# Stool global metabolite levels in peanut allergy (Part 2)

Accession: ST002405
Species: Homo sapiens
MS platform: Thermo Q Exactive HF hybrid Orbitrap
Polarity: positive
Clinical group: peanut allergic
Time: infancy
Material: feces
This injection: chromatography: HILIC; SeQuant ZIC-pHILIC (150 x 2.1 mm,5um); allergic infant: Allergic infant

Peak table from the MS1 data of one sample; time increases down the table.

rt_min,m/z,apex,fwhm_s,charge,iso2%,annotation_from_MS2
0.16,83.0612,1.7e6,10,1,-,
0.16,100.1127,9.0e5,13,-,-,
0.21,100.0764,2.6e6,18,1,-,
0.29,114.0918,1.9e6,156,1,-,
2.17,128.9538,2.3e6,150,-,-,
2.34,144.9824,1.5e6,158,-,-,
2.68,212.0954,5.3e6,104,1,2,
2.79,821.3979,9.3e5,17,1,-,
2.81,371.3160,2.6e6,11,1,1,
2.81,388.3426,2.2e6,11,1,-,
2.90,174.1281,7.4e6,18,1,-,
2.92,259.1908,1.5e7,14,1,-,
2.92,276.2174,4.5e6,12,1,2,
2.92,279.2323,4.3e6,13,1,-,
2.92,295.2273,3.3e6,13,1,-,
2.92,330.2643,2.9e6,10,1,-,
2.92,101.0603,1.8e6,12,-,-,
2.92,300.2902,1.5e6,12,1,-,
2.92,129.0550,1.3e6,12,1,-,
2.92,147.0656,9.8e5,12,-,-,
2.92,328.2488,9.5e5,12,1,7,
2.92,307.2174,8.2e5,14,-,-,
2.92,393.2862,7.9e5,13,1,-,
2.94,272.2013,2.0e6,12,1,-,
3.01,404.2072,1.5e7,17,1,4,C22H30NO6+
3.01,387.1806,4.4e6,13,1,2,
3.01,331.2172,3.8e6,15,1,1,
3.01,223.0970,1.5e6,10,1,-,
3.01,243.1832,8.3e5,15,2,-,
3.04,232.1700,2.3e6,12,1,-,C15H22NO+
3.04,210.1355,9.0e5,10,1,-,
3.06,288.1056,9.2e6,15,1,2,C16H18NO2S+
3.06,256.1699,2.6e6,12,1,-,
3.10,300.1597,5.0e7,17,1,1,C18H22NO3+
3.10,116.0533,6.5e6,16,1,2,
3.10,206.0672,1.2e6,10,-,-,
3.10,194.1405,8.7e5,10,1,-,
3.12,295.1812,1.4e6,12,1,-,C19H23N2O+
3.12,258.1494,1.1e6,16,1,-,C16H20NO2+
3.12,243.1279,9.1e5,12,-,-,
3.15,199.1808,4.7e6,10,1,-,C11H23N2O+
3.15,203.1216,3.3e6,10,-,-,
3.17,229.1372,1.4e7,11,1,2,
3.17,202.1230,1.5e6,11,-,-,
3.20,225.1963,2.3e7,15,1,-,Dicyclohexylurea; C13H24N2O [M+H]+
3.20,187.1266,6.2e6,11,1,2,
3.20,88.0222,2.0e6,17,-,-,
3.20,178.0358,1.4e6,10,-,-,
3.23,187.1444,9.1e5,10,-,-,
3.23,88.0763,7.8e5,8,-,-,
3.26,222.1127,3.6e6,10,-,-,C12H16NO3+
3.28,213.1600,1.3e8,13,1,-,
3.28,171.1493,7.6e7,11,1,-,
3.28,520.3319,1.1e6,15,1,-,C22H50NO12+
3.28,217.1008,1.1e6,10,1,-,C9H17N2O2S+
3.31,210.1129,3.6e6,11,1,-,C11H16NO3+
3.34,476.3067,3.7e6,9,1,4,
3.34,175.0902,3.3e6,10,1,-,
3.34,485.2693,1.4e6,12,1,-,
3.34,164.1074,1.3e6,10,-,-,
3.34,555.3123,1.0e6,11,1,22,
3.34,324.0824,8.0e5,14,1,-,
3.37,221.0745,1.3e7,12,1,2,2-(4-Morpholinyl)benzothiazole; C11H12N2OS [M+H]+
3.37,432.2807,1.1e7,9,1,1,
3.37,324.0844,8.6e5,10,1,-,
3.37,555.3092,8.1e5,15,1,28,
3.40,195.1244,8.0e5,7,-,-,
3.43,388.2543,1.5e7,11,1,1,C16H34O9 [M+NH4]+
3.43,212.1285,2.1e6,9,1,-,
3.43,333.1450,1.7e6,11,1,-,C17H21N2O5+
3.43,201.1237,1.2e6,9,-,-,
3.46,344.2281,2.3e7,9,1,1,C14H30O8 [M+NH4]+
3.46,591.3186,1.7e7,11,1,18,
3.46,157.1338,8.0e6,9,1,-,C8H17N2O+
3.46,159.1131,4.8e6,7,1,-,C7H15N2O2+
3.46,245.1862,1.9e6,9,1,-,
3.46,425.3084,1.4e6,16,-,-,
3.49,424.3060,2.1e7,11,1,-,C24H42NO5+
3.49,201.1599,1.7e7,8,1,-,C10H20N2O2 [M+H]+
3.49,490.2837,3.2e6,8,1,-,
3.49,407.2782,2.2e6,13,1,-,
3.49,357.2791,1.5e6,9,1,-,
3.49,362.2544,1.0e6,15,-,-,
3.49,392.3146,9.7e5,11,1,-,
3.52,300.2019,2.2e7,8,1,2,C12H26O7 [M+NH4]+
3.52,407.2804,2.9e6,10,1,-,
3.52,319.1658,2.7e6,11,1,-,
3.52,184.0609,1.2e6,13,-,-,
3.52,301.2044,1.1e6,10,1,-,
3.52,283.1751,8.8e5,10,-,-,
3.52,832.5930,7.8e5,9,1,-,
3.55,426.3214,4.3e7,10,1,1,
3.55,256.1756,8.0e6,10,1,-,C10H22O6 [M+NH4]+
3.55,231.1705,3.7e6,10,1,-,C11H23N2O3+
3.55,180.1021,3.1e6,17,1,-,
3.55,239.1490,2.6e6,10,1,-,
3.55,373.2726,1.7e6,11,1,-,
3.55,319.1646,1.5e6,13,1,-,
3.55,355.2631,1.5e6,18,1,-,
3.55,834.6093,1.5e6,10,1,15,
3.55,202.1439,9.1e5,10,1,-,
3.55,187.1913,8.5e5,17,-,-,
3.58,187.1443,1.9e8,19,1,-,
3.58,208.0971,5.4e6,14,1,-,N-acetylphenylalanine; C11H13NO3 [M+H]+
3.58,263.1393,3.0e6,13,1,-,
3.58,145.1338,2.6e6,16,1,-,
3.58,373.2749,1.5e6,11,1,-,
3.58,513.2988,8.7e5,19,1,-,
3.58,86.0970,7.9e5,19,-,-,
3.62,259.1112,2.9e6,22,1,-,C11H19N2O3S+
3.62,128.1074,8.8e5,19,-,-,
3.67,198.0585,6.9e6,13,1,2,C9H12NO2S+
3.67,192.1595,8.7e5,20,1,-,
3.70,182.0814,1.8e7,15,1,-,C9H12NO3+
3.70,195.1229,3.3e6,19,1,-,
3.70,194.1178,1.7e6,20,-,-,
3.70,173.0750,7.8e5,13,-,-,
3.74,117.1026,3.5e6,13,-,-,
3.74,146.0604,1.6e6,11,1,-,
3.74,258.1486,1.1e6,19,1,-,
3.74,300.3410,7.9e5,7,-,-,
3.79,212.1494,1.3e6,18,-,-,
3.79,165.0484,8.2e5,13,-,-,
3.79,142.0866,8.1e5,17,-,-,
3.81,114.0917,2.9e7,18,1,-,
3.81,188.1283,7.7e6,45,1,-,
3.81,145.0973,7.5e6,18,1,-,
3.81,143.1181,5.7e6,13,1,-,
3.83,173.1286,1.7e8,28,1,-,
3.83,162.0585,4.8e6,28,-,-,
3.83,131.1181,4.3e6,23,-,-,
3.83,176.0740,3.3e6,25,1,4,C7H14NO2S+
3.86,103.0872,9.2e5,14,-,-,
3.95,152.0707,1.8e7,15,1,-,
3.95,212.0952,6.6e6,62,-,-,
3.95,167.9939,5.6e6,11,1,4,
3.99,190.1076,1.1e6,47,-,-,
4.02,265.1182,2.1e6,49,-,-,Phenylacetylglutamine; C13H16N2O4 [M+H]+
4.07,206.0854,1.4e6,11,-,-,
4.11,196.0973,7.8e5,22,1,-,
4.14,95.0609,8.1e5,13,-,-,
4.16,100.0762,1.6e7,20,1,-,
4.22,116.0533,1.2e6,25,-,-,
4.24,206.1389,3.1e8,31,1,-,Dexpanthenol; C9H19NO4 [M+H]+
4.24,151.0328,1.4e6,13,-,-,
4.24,151.0969,1.0e6,23,1,-,
4.27,168.1133,1.2e8,28,1,-,
4.27,228.1208,1.4e7,27,-,-,
4.32,95.0610,1.5e6,21,-,-,
4.32,206.1926,1.2e6,25,-,-,
4.40,206.1910,9.3e5,10,1,-,
4.42,260.0732,8.8e5,25,1,3,
4.49,118.0867,1.6e6,18,-,-,
4.49,140.0346,1.2e6,24,-,-,
4.49,260.0747,9.2e5,27,-,-,
4.49,191.0535,8.8e5,29,-,-,
4.49,217.1186,8.1e5,21,-,-,
4.53,131.0817,3.3e7,20,1,-,
4.53,192.0691,3.8e6,42,-,-,
4.53,201.1602,1.5e6,27,1,-,C10H21N2O2+
4.55,89.0716,1.7e7,16,1,-,
4.55,190.0500,1.6e7,34,-,-,
4.55,275.1059,5.1e6,53,-,-,C11H19N2O4S+
4.55,88.0763,3.1e6,17,-,-,
4.55,159.1131,2.4e6,22,-,-,
4.55,215.1391,1.8e6,48,1,-,Valylproline; C10H18N2O3 [M+H]+
4.58,229.1548,1.1e7,29,1,-,
4.58,160.0969,7.4e6,47,-,-,
4.60,174.1126,1.3e7,43,1,-,
4.60,187.1444,3.9e6,35,1,-,C9H19N2O2+
4.60,127.0505,3.0e6,16,1,-,
4.60,180.1022,2.0e6,17,-,-,
4.62,144.9824,3.9e6,12,-,-,
4.62,146.9806,1.3e6,15,-,-,
4.64,154.0625,1.7e6,9,-,-,
4.69,162.0586,1.4e6,42,-,-,
4.73,154.1310,2.7e6,7,-,-,
4.78,97.0402,2.5e6,14,-,-,
4.78,154.0641,2.0e6,17,-,-,
4.84,83.0610,1.5e6,9,-,-,
4.84,153.6442,9.5e5,16,-,-,
4.86,154.0976,9.0e8,27,1,-,N-Acetylhistamine; C7H11N3O [M+H]+
4.88,95.0610,2.9e7,27,1,-,
4.88,112.0873,1.2e7,27,1,-,
4.90,154.0630,4.6e6,20,1,-,
4.90,136.0872,2.8e6,24,1,-,
4.90,212.0951,1.6e6,10,1,-,C7H18NO4S+
4.90,153.0666,1.1e6,8,-,-,
4.93,155.0950,9.4e6,27,1,2,
4.93,156.1041,2.0e6,26,1,-,
4.97,300.3404,1.1e6,10,-,-,
5.00,154.0638,3.3e6,13,-,-,
5.05,154.0627,2.8e6,8,1,-,
5.05,69.0455,2.7e6,16,-,-,
5.12,286.0896,4.4e6,30,1,1,C10H17NNaO7+
5.12,157.0973,3.6e6,19,1,-,
5.12,153.0666,2.1e6,17,-,-,
5.14,264.1078,1.3e7,21,-,-,
5.14,174.1240,4.5e6,16,1,-,
5.14,83.0611,1.3e6,119,-,-,
